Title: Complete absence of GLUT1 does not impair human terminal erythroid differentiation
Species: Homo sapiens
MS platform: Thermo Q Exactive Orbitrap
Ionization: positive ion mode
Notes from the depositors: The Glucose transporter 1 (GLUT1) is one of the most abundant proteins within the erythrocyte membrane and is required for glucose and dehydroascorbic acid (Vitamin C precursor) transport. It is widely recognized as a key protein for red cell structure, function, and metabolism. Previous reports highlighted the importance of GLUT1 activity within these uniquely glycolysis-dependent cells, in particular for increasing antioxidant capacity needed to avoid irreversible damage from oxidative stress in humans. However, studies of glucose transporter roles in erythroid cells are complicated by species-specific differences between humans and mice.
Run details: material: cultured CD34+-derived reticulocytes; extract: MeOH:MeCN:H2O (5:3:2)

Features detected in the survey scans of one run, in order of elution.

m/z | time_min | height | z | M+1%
149.096 | 1.89 | 1.1e5 | - | -
207.017 | 1.89 | 9.2e4 | - | -
198.185 | 1.89 | 7.4e4 | - | -
163.115 | 1.89 | 6.5e4 | - | -
143.107 | 1.89 | 5.4e4 | - | -
465.345 | 1.89 | 5.4e4 | - | -
323.184 | 1.89 | 5.2e4 | - | -
181.158 | 1.89 | 4.7e4 | - | -
167.986 | 1.89 | 4.4e4 | - | -
163.148 | 1.89 | 3.9e4 | - | -
122.964 | 1.89 | 3.6e4 | - | -
400.764 | 1.89 | 3.3e4 | - | -
235.169 | 1.89 | 3.1e4 | - | -
163.112 | 1.89 | 3.0e4 | - | -
249.148 | 1.89 | 2.7e4 | - | -
382.271 | 1.89 | 2.6e4 | - | -
127.094 | 1.89 | 2.5e4 | - | -
233.153 | 1.89 | 2.3e4 | - | -
291.156 | 1.89 | 2.1e4 | - | -
269.210 | 1.89 | 1.8e4 | - | -
354.931 | 1.89 | 1.8e4 | - | -
245.211 | 1.89 | 1.8e4 | - | -
222.146 | 1.90 | 1.4e5 | - | -
139.112 | 1.90 | 7.7e4 | - | -
296.256 | 1.90 | 6.2e4 | - | -
111.117 | 1.90 | 5.5e4 | - | -
147.117 | 1.90 | 5.2e4 | - | -
165.127 | 1.90 | 5.0e4 | - | -
157.122 | 1.90 | 5.0e4 | - | -
407.756 | 1.90 | 3.6e4 | - | -
241.179 | 1.90 | 2.6e4 | - | -
410.410 | 1.90 | 2.4e4 | - | -
209.946 | 1.90 | 2.1e4 | - | -
318.300 | 1.90 | 1.8e5 | - | -
290.268 | 1.90 | 8.7e4 | - | -
207.124 | 1.90 | 6.8e4 | - | -
195.114 | 1.90 | 4.9e4 | - | -
152.016 | 1.90 | 4.2e4 | - | -
480.344 | 1.90 | 3.2e4 | - | -
223.169 | 1.90 | 3.0e4 | - | -
387.273 | 1.91 | 2.0e5 | 1 | 23
405.284 | 1.91 | 1.5e5 | - | -
369.263 | 1.91 | 5.2e4 | - | -
443.240 | 1.91 | 5.1e4 | - | -
362.217 | 1.91 | 4.2e4 | - | -
190.967 | 1.91 | 3.0e4 | - | -
303.058 | 1.91 | 2.4e4 | - | -
327.179 | 1.91 | 1.9e4 | - | -
272.258 | 1.92 | 2.4e5 | 1 | 17
254.247 | 1.92 | 1.8e5 | - | -
343.285 | 1.92 | 1.6e5 | - | -
151.112 | 1.92 | 1.5e5 | - | -
422.310 | 1.92 | 7.2e4 | - | -
90.977 | 1.92 | 6.5e4 | - | -
141.091 | 1.92 | 5.1e4 | - | -
478.329 | 1.92 | 2.4e4 | - | -
217.956 | 1.92 | 1.9e4 | - | -
80.949 | 1.92 | 6.4e4 | - | -
812.543 | 1.92 | 4.5e4 | - | -
187.130 | 1.92 | 4.5e4 | - | -
199.132 | 1.92 | 3.3e4 | - | -
297.090 | 1.92 | 2.8e4 | - | -
177.148 | 1.92 | 2.7e4 | - | -
348.183 | 1.92 | 2.1e4 | - | -
177.164 | 1.92 | 1.4e4 | - | -
256.263 | 1.93 | 9.1e4 | - | -
344.279 | 1.93 | 8.5e4 | - | -
102.037 | 1.93 | 4.0e4 | - | -
304.284 | 1.93 | 3.3e4 | - | -
237.147 | 1.93 | 3.0e4 | - | -
225.112 | 1.93 | 2.4e4 | - | -
408.257 | 1.93 | 2.4e4 | - | -
244.263 | 1.94 | 2.2e5 | 1 | 18
227.200 | 1.94 | 7.7e4 | - | -
215.164 | 1.94 | 3.4e4 | - | -
267.194 | 1.94 | 2.9e4 | - | -
375.155 | 1.94 | 2.9e4 | - | -
536.335 | 1.94 | 1.9e4 | - | -
298.274 | 1.94 | 2.7e5 | 1 | 22
236.162 | 1.94 | 1.1e5 | - | -
381.251 | 1.94 | 1.1e5 | - | -
280.263 | 1.94 | 1.1e5 | - | -
197.153 | 1.94 | 8.7e4 | - | -
179.143 | 1.94 | 6.7e4 | - | -
258.206 | 1.94 | 5.9e4 | - | -
205.017 | 1.94 | 5.5e4 | - | -
161.132 | 1.94 | 4.9e4 | - | -
188.128 | 1.94 | 4.0e4 | - | -
330.227 | 1.94 | 2.7e4 | - | -
289.201 | 1.94 | 2.4e4 | - | -
255.195 | 1.94 | 1.9e4 | - | -
434.049 | 1.94 | 1.9e4 | - | -
241.143 | 1.94 | 1.8e4 | - | -
255.112 | 1.95 | 9.1e4 | - | -
370.295 | 1.95 | 7.4e4 | - | -
286.274 | 1.95 | 7.4e4 | - | -
133.101 | 1.95 | 6.2e4 | - | -
285.289 | 1.95 | 6.2e4 | - | -
153.127 | 1.95 | 6.1e4 | - | -
268.263 | 1.95 | 5.1e4 | - | -
